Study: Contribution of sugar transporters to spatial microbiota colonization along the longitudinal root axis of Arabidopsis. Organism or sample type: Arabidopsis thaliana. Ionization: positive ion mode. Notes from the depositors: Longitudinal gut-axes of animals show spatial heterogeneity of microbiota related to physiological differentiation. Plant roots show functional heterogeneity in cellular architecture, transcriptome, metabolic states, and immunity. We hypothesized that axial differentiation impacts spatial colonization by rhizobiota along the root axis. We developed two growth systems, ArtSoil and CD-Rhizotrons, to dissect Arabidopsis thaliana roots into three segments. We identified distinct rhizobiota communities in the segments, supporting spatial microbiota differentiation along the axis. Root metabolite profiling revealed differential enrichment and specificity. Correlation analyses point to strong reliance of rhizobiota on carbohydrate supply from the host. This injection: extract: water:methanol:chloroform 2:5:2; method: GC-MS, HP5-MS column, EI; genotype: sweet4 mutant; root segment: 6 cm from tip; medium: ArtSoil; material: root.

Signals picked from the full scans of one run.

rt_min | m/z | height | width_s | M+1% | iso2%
8.87 | 218.1 | 1.8e4 | 1 | - | -
8.90 | 102.1 | 5.3e4 | 1 | 14 | 4
8.90 | 115.1 | 1.4e4 | 2 | - | -
8.92 | 142.1 | 2.0e4 | 2 | - | -
9.02 | 174.1 | 5.8e4 | 2 | 20 | 9
9.03 | 248.1 | 1.5e4 | 2 | - | -
9.04 | 147.1 | 3.2e5 | 2 | 17 | 9
9.04 | 73.1 | 7.5e4 | 2 | 11 | -
9.04 | 247.1 | 3.9e4 | 1 | - | -
9.09 | 341.0 | 4.0e4 | 1 | 35 | 27
9.10 | 429.1 | 2.1e4 | 1 | 44 | -
9.14 | 71.1 | 2.6e4 | 2 | - | -
9.14 | 85.1 | 1.8e4 | 2 | - | -
9.38 | 245.0 | 1.5e4 | 1 | 24 | 11
9.51 | 73.1 | 5.1e4 | 2 | - | -
9.51 | 215.1 | 3.5e4 | 1 | 18 | 7
9.51 | 145.1 | 3.8e5 | 1 | 10 | -
9.51 | 115.1 | 3.7e5 | 1 | 9 | 7
9.51 | 127.1 | 2.1e5 | 1 | - | -
9.51 | 69.1 | 1.1e5 | 1 | - | -
9.51 | 109.1 | 7.1e4 | 1 | - | -
9.51 | 72.1 | 4.9e4 | 1 | - | -
9.51 | 71.1 | 4.5e4 | 1 | - | -
9.51 | 83.1 | 3.4e4 | 1 | - | -
9.51 | 87.1 | 3.0e4 | 1 | 9 | 22
9.51 | 85.1 | 2.4e4 | 2 | - | -
9.51 | 84.1 | 2.4e4 | 1 | - | -
9.51 | 110.1 | 1.6e4 | 1 | - | -
9.51 | 96.1 | 1.6e4 | 1 | - | -
9.51 | 95.1 | 1.5e4 | 1 | - | -
9.52 | 97.1 | 3.6e5 | 1 | 9 | 4
9.52 | 129.1 | 1.5e5 | 1 | 11 | 17
9.52 | 111.1 | 8.4e4 | 1 | 10 | 29
9.52 | 128.1 | 7.6e4 | 1 | - | -
9.52 | 201.2 | 2.4e4 | 1 | 19 | 3
9.52 | 114.1 | 2.4e4 | 1 | - | -
9.52 | 70.1 | 1.5e4 | 1 | - | -
9.60 | 204.1 | 1.5e6 | 1 | 20 | 9
9.60 | 218.1 | 8.7e5 | 1 | 20 | 9
9.60 | 73.1 | 4.6e5 | 2 | 9 | 15
9.60 | 147.0 | 2.9e5 | 2 | 17 | 12
9.60 | 100.1 | 1.6e5 | 1 | 15 | 7
9.60 | 188.1 | 1.3e5 | 1 | - | -
9.60 | 189.1 | 5.5e4 | 1 | - | -
9.60 | 116.0 | 4.8e4 | 2 | - | -
9.60 | 133.0 | 4.6e4 | 2 | - | -
9.60 | 216.1 | 4.5e4 | 1 | - | -
9.60 | 117.0 | 3.2e4 | 2 | - | -
9.60 | 114.1 | 2.9e4 | 2 | - | -
9.60 | 131.0 | 2.6e4 | 2 | - | -
9.60 | 132.0 | 2.3e4 | 2 | - | -
9.60 | 190.1 | 2.2e4 | 2 | - | -
9.60 | 103.0 | 2.1e4 | 2 | 12 | 17
9.60 | 130.0 | 1.8e4 | 2 | - | -
9.60 | 115.0 | 1.7e4 | 2 | - | -
9.60 | 217.1 | 1.6e4 | 2 | - | -
9.60 | 174.0 | 1.5e4 | 1 | - | -
9.60 | 72.1 | 1.4e4 | 2 | - | -
9.61 | 278.1 | 1.0e5 | 1 | 28 | 13
9.61 | 306.1 | 6.6e4 | 1 | 28 | 14
9.65 | 156.1 | 3.2e4 | 1 | 16 | -
9.72 | 141.1 | 1.9e4 | 1 | 13 | -
9.82 | 73.1 | 4.5e4 | 2 | 11 | -
9.82 | 117.1 | 4.0e4 | 2 | 13 | 7
9.82 | 306.1 | 1.9e4 | 2 | 34 | 16
9.83 | 201.1 | 2.6e4 | 1 | 17 | 14
9.90 | 129.1 | 3.0e4 | 2 | - | -
9.90 | 218.1 | 2.7e5 | 2 | - | -
9.90 | 219.1 | 2.5e5 | 1 | 24 | 10
9.90 | 73.1 | 2.0e5 | 2 | 10 | -
9.90 | 117.1 | 1.4e5 | 1 | 12 | 6
9.90 | 291.1 | 1.1e5 | 2 | - | -
9.90 | 292.1 | 6.3e4 | 2 | - | -
9.90 | 101.1 | 6.0e4 | 1 | - | -
9.90 | 128.1 | 3.4e4 | 2 | - | -
9.90 | 100.0 | 2.9e4 | 2 | - | -
9.90 | 293.1 | 2.5e4 | 2 | 32 | 7
9.90 | 131.0 | 2.2e4 | 2 | - | -
9.90 | 203.1 | 2.2e4 | 2 | - | -
9.90 | 202.1 | 2.1e4 | 1 | - | -
9.90 | 320.1 | 2.0e4 | 2 | 33 | 14
9.90 | 130.0 | 1.8e4 | 2 | - | -
9.90 | 133.0 | 1.7e4 | 2 | - | -
9.91 | 99.1 | 2.4e4 | 2 | - | -
9.91 | 84.1 | 1.6e4 | 2 | - | -
9.91 | 113.1 | 1.4e4 | 2 | - | -
9.91 | 71.1 | 9.9e4 | 2 | 12 | -
9.91 | 85.1 | 7.5e4 | 2 | 13 | 9
9.91 | 70.1 | 1.8e4 | 2 | - | -
9.91 | 198.2 | 1.5e4 | 2 | 20 | -
9.91 | 98.1 | 1.3e4 | 2 | - | -
9.99 | 221.1 | 4.6e4 | 2 | 25 | 13
9.99 | 281.0 | 1.7e4 | 2 | 28 | -
10.04 | 201.1 | 3.0e4 | 2 | 16 | 6
10.22 | 160.1 | 1.8e4 | 2 | 13 | -
10.89 | 281.0 | 2.6e4 | 2 | 31 | 18
10.92 | 149.0 | 2.1e4 | 2 | 12 | 7
10.92 | 191.1 | 2.0e4 | 2 | - | -
10.93 | 73.1 | 1.5e5 | 2 | 10 | -
10.93 | 233.1 | 7.8e4 | 2 | 19 | 9
